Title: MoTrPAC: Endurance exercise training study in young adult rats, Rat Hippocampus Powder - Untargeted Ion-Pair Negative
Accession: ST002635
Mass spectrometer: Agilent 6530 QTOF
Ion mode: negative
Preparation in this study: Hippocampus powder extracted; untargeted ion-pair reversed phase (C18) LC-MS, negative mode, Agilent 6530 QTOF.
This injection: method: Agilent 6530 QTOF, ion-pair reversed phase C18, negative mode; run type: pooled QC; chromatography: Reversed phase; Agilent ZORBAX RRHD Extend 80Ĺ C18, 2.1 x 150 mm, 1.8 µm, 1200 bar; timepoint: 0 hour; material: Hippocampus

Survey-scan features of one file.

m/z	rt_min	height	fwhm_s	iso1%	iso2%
730.305	14.67	4.4e3	6	-	-
557.428	14.67	3.3e3	7	-	-
745.469	14.67	3.1e3	7	36	-
1075.971	14.67	2.7e3	8	-	-
985.236	14.67	2.6e3	6	-	-
1160.947	14.67	1.7e3	8	-	-
475.175	14.67	1.7e3	6	-	-
468.283	14.67	1.6e3	10	-	-
992.006	14.67	1.6e3	6	-	-
1058.030	14.67	1.6e3	7	-	-
1118.044	14.67	1.5e3	8	-	-
1098.032	14.67	1.5e3	9	-	-
1130.031	14.67	1.3e3	9	69	-
1134.037	14.67	1.3e3	9	-	-
1156.044	14.67	1.3e3	10	-	-
1108.030	14.67	1.2e3	8	-	-
1070.031	14.67	1.2e3	10	-	-
1006.021	14.67	1.2e3	9	-	-
393.172	14.69	5.1e3	7	-	-
821.033	14.69	4.6e3	7	31	-
953.446	14.69	4.6e3	9	56	27
900.258	14.69	3.7e3	6	29	-
734.412	14.69	3.7e3	5	54	-
902.426	14.69	2.8e3	4	44	-
482.126	14.69	2.4e3	7	33	-
880.441	14.69	2.0e3	7	-	-
656.832	14.69	1.9e3	9	-	-
824.556	14.69	1.6e3	6	-	-
478.149	14.69	1.5e3	8	-	-
1009.385	14.69	1.3e3	6	-	-
1178.046	14.69	1.3e3	9	-	-
1030.012	14.69	1.2e3	13	-	-
1094.039	14.69	1.2e3	9	-	-
389.308	14.70	3.5e3	10	36	-
199.170	14.70	3.0e3	4	-	-
489.365	14.70	1.9e3	10	37	-
737.058	14.70	1.7e3	8	51	-
924.407	14.70	1.7e3	5	-	-
1110.039	14.70	1.5e3	6	-	-
1120.029	14.70	1.5e3	6	-	-
1152.044	14.70	1.3e3	6	-	-
1074.029	14.70	1.3e3	9	-	-
493.339	14.70	1.2e3	9	-	-
1012.020	14.70	1.1e3	8	-	-
481.258	14.72	4.8e3	6	-	-
931.464	14.72	3.3e3	10	73	-
1038.424	14.72	3.2e3	9	66	-
728.266	14.72	2.7e3	6	57	-
1123.401	14.72	2.4e3	9	48	-
397.227	14.72	2.3e3	6	-	-
497.312	14.72	1.8e3	6	-	-
741.808	14.72	1.7e3	10	-	-
552.330	14.72	1.5e3	7	-	-
597.305	14.72	1.4e3	4	-	-
1184.041	14.72	1.4e3	9	-	-
1060.035	14.72	1.3e3	17	-	-
472.338	14.72	1.2e3	6	-	-
1129.151	14.74	3.7e3	7	-	-
494.332	14.74	3.3e3	9	-	-
526.317	14.74	1.7e3	4	-	-
667.623	14.74	1.4e3	10	-	-
725.231	14.74	1.3e3	5	-	-
1044.175	14.75	5.3e3	4	34	-
914.069	14.75	4.1e3	4	43	-
327.195	14.75	3.2e3	9	-	-
786.266	14.75	2.9e3	5	37	-
783.291	14.75	2.3e3	5	-	-
485.280	14.75	1.7e3	5	-	-
1100.109	14.75	1.6e3	7	-	-
1138.660	14.75	1.6e3	4	-	-
985.001	14.75	1.3e3	10	-	-
760.202	14.77	5.0e3	4	-	-
1188.559	14.77	3.7e3	4	71	-
590.249	14.77	3.1e3	4	-	-
981.018	14.77	2.6e3	10	-	-
470.261	14.77	2.3e3	10	-	-
823.610	14.77	1.4e3	10	-	-
571.331	14.77	1.2e3	6	-	-
846.183	14.77	1.2e3	7	-	-
494.296	14.79	3.5e3	21	-	-
810.201	14.79	1.4e3	6	-	-
875.490	14.82	5.2e3	5	46	-
783.415	14.82	4.7e3	5	51	-
557.384	14.82	3.9e3	6	-	-
922.488	14.82	3.7e3	5	-	-
616.204	14.82	2.7e3	4	-	-
470.227	14.82	2.5e3	12	-	-
695.369	14.82	2.2e3	6	-	-
834.443	14.82	2.2e3	6	62	-
873.391	14.82	2.1e3	10	-	-
920.517	14.82	1.8e3	5	-	-
576.332	14.82	1.6e3	5	-	-
935.915	14.82	1.2e3	8	-	-
787.446	14.84	4.6e3	6	48	-
831.469	14.84	4.5e3	7	48	-
407.157	14.84	3.9e3	9	-	-
695.186	14.84	3.3e3	12	-	-
878.465	14.84	2.9e3	5	47	-
323.165	14.84	2.2e3	7	-	-
1042.328	14.84	2.2e3	10	-	-
822.549	14.84	1.8e3	12	-	-
691.207	14.84	1.8e3	9	-	-
1190.014	14.84	1.8e3	6	-	-
378.129	14.84	1.7e3	5	-	-
893.453	14.84	1.6e3	10	-	-
958.365	14.84	1.4e3	9	-	-
632.233	14.84	1.3e3	10	-	-
388.151	14.84	1.2e3	7	-	-
873.462	14.85	2.0e3	4	-	-
583.284	14.85	1.6e3	6	-	-
670.183	14.87	4.5e3	11	31	-
507.235	14.87	4.2e3	7	27	-
557.343	14.87	3.9e3	6	-	-
743.423	14.87	3.5e3	6	37	-
658.368	14.87	3.4e3	6	45	-
699.401	14.87	2.6e3	6	43	-
389.280	14.87	2.5e3	10	-	-
721.358	14.87	1.9e3	5	-	-
664.239	14.87	1.9e3	10	-	-
933.360	14.87	1.7e3	5	-	-
669.248	14.87	1.5e3	5	-	-
475.293	14.87	1.4e3	12	-	-
1180.003	14.87	1.4e3	10	-	-
928.017	14.89	4.8e3	5	37	-
552.288	14.89	3.7e3	11	25	-
826.408	14.89	3.3e3	8	-	-
953.424	14.89	2.3e3	8	59	-
810.539	14.89	2.2e3	12	-	-
848.391	14.89	2.0e3	8	68	-
554.262	14.89	1.9e3	12	-	-
1010.066	14.89	1.6e3	10	-	-
1038.393	14.89	1.6e3	4	-	-
495.262	14.89	1.5e3	11	-	-
496.276	14.90	5.0e3	12	-	-
750.016	14.90	4.6e3	9	31	-
59.010	14.90	4.6e3	12	-	-
834.986	14.90	3.8e3	10	23	-
651.330	14.90	2.4e3	10	-	-
919.958	14.90	2.4e3	11	34	-
731.568	14.90	2.4e3	9	43	-
1004.931	14.90	2.0e3	11	-	-
741.754	14.90	1.9e3	12	-	-
758.280	14.90	1.9e3	9	-	-
367.189	14.90	1.8e3	6	-	-
571.810	14.90	1.8e3	12	-	-
666.250	14.90	1.8e3	5	-	-
826.727	14.90	1.2e3	12	-	-
928.220	14.90	1.2e3	8	-	-
751.221	14.90	1.2e3	6	-	-
996.667	14.90	1.2e3	12	-	-
570.244	14.92	2.8e3	10	-	-
957.359	14.92	2.7e3	10	-	-
673.308	14.92	2.2e3	9	-	-
843.249	14.92	2.0e3	10	57	-
994.279	14.92	1.9e3	6	63	-
435.179	14.92	1.7e3	6	-	-
1127.300	14.92	1.5e3	9	-	-
852.411	14.92	1.4e3	8	-	-
1013.191	14.92	1.4e3	9	-	-
471.228	14.92	1.4e3	12	-	-
1089.910	14.92	1.3e3	11	-	-
558.253	14.92	1.3e3	12	-	-
864.123	14.94	4.8e3	12	35	-
872.386	14.94	3.6e3	10	-	-
892.449	14.94	3.2e3	6	-	-
949.095	14.94	3.2e3	12	-	-
884.188	14.94	3.1e3	6	32	-
1034.066	14.94	2.5e3	12	-	-
1071.466	14.94	2.4e3	5	-	-
557.253	14.94	2.1e3	6	-	-
303.210	14.94	1.9e3	5	-	-
711.272	14.94	1.9e3	6	-	-
637.204	14.94	1.8e3	5	-	-
1119.036	14.94	1.8e3	14	-	-
594.257	14.94	1.6e3	6	-	-
621.259	14.94	1.6e3	7	-	-
722.176	14.94	1.4e3	5	-	-
911.695	14.94	1.3e3	12	-	-
1156.435	14.94	1.2e3	5	-	-
1062.391	14.94	1.2e3	5	-	-
714.244	14.95	4.9e3	7	40	-
597.261	14.95	4.6e3	5	45	-
1049.485	14.95	2.8e3	11	101	-
1091.529	14.95	2.3e3	5	44	-
1025.485	14.95	2.3e3	10	57	-
799.215	14.95	2.2e3	13	48	-
708.296	14.95	2.0e3	7	-	-
573.277	14.95	1.8e3	4	-	-
969.158	14.95	1.8e3	8	48	-
493.301	14.95	1.7e3	12	-	-
411.212	14.95	1.5e3	6	-	-
977.421	14.95	1.3e3	11	71	-
528.434	14.95	1.2e3	5	-	-
1067.531	14.97	3.8e3	5	72	-
755.153	14.97	3.4e3	11	39	-
446.253	14.97	2.4e3	4	-	-
1152.501	14.97	1.7e3	10	102	-
583.242	14.97	1.6e3	10	-	-
1172.563	14.97	1.5e3	4	-	-
528.236	14.99	4.6e3	4	-	-
